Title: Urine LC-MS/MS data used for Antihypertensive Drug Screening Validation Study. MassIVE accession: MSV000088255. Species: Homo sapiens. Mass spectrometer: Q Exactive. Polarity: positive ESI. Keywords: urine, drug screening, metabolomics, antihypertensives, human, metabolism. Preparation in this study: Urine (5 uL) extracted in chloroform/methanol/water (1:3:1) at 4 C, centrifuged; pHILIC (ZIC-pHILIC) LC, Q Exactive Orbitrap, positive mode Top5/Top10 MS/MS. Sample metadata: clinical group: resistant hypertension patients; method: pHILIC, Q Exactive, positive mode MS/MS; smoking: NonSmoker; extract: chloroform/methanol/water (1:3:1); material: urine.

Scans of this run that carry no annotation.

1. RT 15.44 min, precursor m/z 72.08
53.0389 : 15
55.0547 : 308
56.0498 : 20
57.0575 : 167
72.0810 : 1000

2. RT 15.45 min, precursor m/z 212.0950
53.0023 : 22
58.0652 : 164
59.0495 : 38
70.0649 : 9
72.0806 : 126
86.0960 : 7
88.0756 : 44
90.0914 : 100
123.0109 : 146
141.0210 : 9
168.0677 : 38
212.0958 : 1000

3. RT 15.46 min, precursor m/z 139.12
56.9652 : 1000
70.0649 : 55
94.9293 : 349
111.0919 : 41
139.1231 : 525

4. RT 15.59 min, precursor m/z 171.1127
55.0543 : 121
57.0574 : 95
72.0446 : 279
84.0810 : 109
89.0707 : 178
108.0805 : 116
111.0920 : 50
125.1077 : 1000
171.1132 : 919

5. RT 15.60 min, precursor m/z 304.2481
53.0024 : 56
55.0544 : 122
69.0700 : 810
111.1164 : 1000
199.1686 : 114

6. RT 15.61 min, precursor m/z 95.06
53.9978 : 629
54.0344 : 437
68.0496 : 54
95.0601 : 1000

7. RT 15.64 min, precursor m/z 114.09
63.0047 : 45
72.0445 : 80
86.0711 : 839
104.0822 : 195
114.0911 : 1000

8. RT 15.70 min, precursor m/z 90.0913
70.0650 : 120
72.0811 : 1000
90.0913 : 465

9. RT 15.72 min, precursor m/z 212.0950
53.0023 : 18
58.0653 : 172
59.0496 : 30
72.0807 : 112
88.0752 : 42
90.0914 : 77
123.0108 : 120
141.0210 : 7
168.0679 : 37
212.0958 : 1000

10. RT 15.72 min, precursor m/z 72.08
55.0547 : 324
57.0578 : 158
72.0810 : 1000

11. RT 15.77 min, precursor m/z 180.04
56.9652 : 1000
97.9911 : 82
105.0335 : 84
116.0013 : 137

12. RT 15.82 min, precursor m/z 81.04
53.9977 : 131
54.0343 : 1000
58.9380 : 53

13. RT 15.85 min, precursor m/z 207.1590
55.0547 : 69
57.0701 : 353
68.9883 : 41
86.9072 : 42
89.0596 : 1000
95.0803 : 42
98.0592 : 42
101.0964 : 80
133.0858 : 188
151.0976 : 105

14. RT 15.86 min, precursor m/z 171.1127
55.0547 : 57
57.0574 : 107
72.0446 : 315
83.0858 : 94
84.0810 : 166
89.0707 : 153
108.0804 : 122
111.0919 : 94
125.1075 : 1000
154.0867 : 54
171.1131 : 948

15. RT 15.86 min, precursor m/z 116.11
58.0656 : 413
59.0732 : 221
116.1067 : 1000

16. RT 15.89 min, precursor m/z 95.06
53.9977 : 643
54.0342 : 342
65.0391 : 41
68.0496 : 94
95.0600 : 1000

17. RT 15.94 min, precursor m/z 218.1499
72.0810 : 1000
84.0443 : 338
89.1074 : 215
200.1400 : 60

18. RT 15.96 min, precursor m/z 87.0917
53.0389 : 122
70.0649 : 1000
87.0919 : 169

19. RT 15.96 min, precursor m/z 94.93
53.9978 : 1000
54.0343 : 451
68.0497 : 64
94.9292 : 539

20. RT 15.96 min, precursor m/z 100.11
55.0548 : 461
63.0123 : 49
72.0810 : 273
83.0851 : 111
100.1125 : 1000

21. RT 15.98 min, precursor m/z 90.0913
70.0650 : 103
72.0805 : 1000
90.0912 : 499

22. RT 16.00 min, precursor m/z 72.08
55.0547 : 349
56.0498 : 14
57.0578 : 195
72.0810 : 1000

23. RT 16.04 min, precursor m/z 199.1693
53.0023 : 74
55.0545 : 137
69.0700 : 1000
111.1164 : 686
179.1294 : 47

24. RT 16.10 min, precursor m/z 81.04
51.9979 : 47
53.9977 : 234
54.0342 : 1000
60.0293 : 40

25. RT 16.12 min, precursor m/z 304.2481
53.0024 : 55
55.0545 : 99
69.0701 : 718
111.1165 : 1000
199.1686 : 105

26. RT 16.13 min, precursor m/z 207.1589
55.0543 : 164
57.0701 : 279
89.0596 : 1000
101.0965 : 77
103.8631 : 41
107.0699 : 42
121.1317 : 42
133.0859 : 177
145.1223 : 43
151.0959 : 179

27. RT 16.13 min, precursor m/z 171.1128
55.0543 : 135
57.0574 : 137
72.0446 : 321
84.0810 : 166
89.0708 : 143
100.1116 : 46
108.0805 : 119
111.0920 : 59
125.1076 : 1000
171.1133 : 911

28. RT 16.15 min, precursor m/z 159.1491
55.0548 : 242
60.0810 : 187
72.0446 : 103
83.0492 : 1000
86.0968 : 183
100.0754 : 815
142.1235 : 60
159.1495 : 393

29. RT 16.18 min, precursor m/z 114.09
72.0445 : 101
79.0545 : 80
86.0711 : 655
104.0823 : 84
114.0911 : 1000

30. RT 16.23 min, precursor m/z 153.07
60.0169 : 373
110.0597 : 820
111.0631 : 572
126.0553 : 1000

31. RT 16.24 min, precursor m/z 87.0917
53.0389 : 105
58.0655 : 66
70.0650 : 1000
87.0918 : 140

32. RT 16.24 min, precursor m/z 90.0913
70.0651 : 106
72.0806 : 1000
90.0913 : 538

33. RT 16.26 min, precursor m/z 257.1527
189.1597 : 377
199.1685 : 42
203.1490 : 1000
204.1529 : 93
212.0959 : 220

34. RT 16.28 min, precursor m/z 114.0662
72.0445 : 24
86.0596 : 20
86.0710 : 119
104.0812 : 16
114.0657 : 1000

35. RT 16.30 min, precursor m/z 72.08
55.0547 : 369
56.0497 : 19
57.0578 : 197
72.0810 : 1000

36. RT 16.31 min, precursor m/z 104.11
58.0655 : 381
60.0810 : 296
81.8808 : 30
86.0604 : 45
104.1074 : 1000

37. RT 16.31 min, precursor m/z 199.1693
53.0027 : 84
55.0547 : 128
69.0700 : 1000
111.1163 : 592

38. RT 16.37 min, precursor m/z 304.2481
53.0024 : 59
55.0544 : 121
69.0700 : 754
111.1165 : 1000
199.1682 : 119

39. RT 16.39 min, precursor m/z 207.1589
53.0027 : 53
55.0543 : 109
57.0701 : 313
83.0859 : 49
89.0598 : 1000
101.0965 : 104
133.0860 : 248
151.0960 : 51
160.8044 : 53

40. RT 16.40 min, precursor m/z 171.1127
55.0547 : 145
57.0574 : 115
72.0446 : 342
83.0859 : 47
84.0810 : 152
89.0708 : 147
108.0805 : 107
111.0920 : 119
125.1076 : 1000
171.1132 : 884
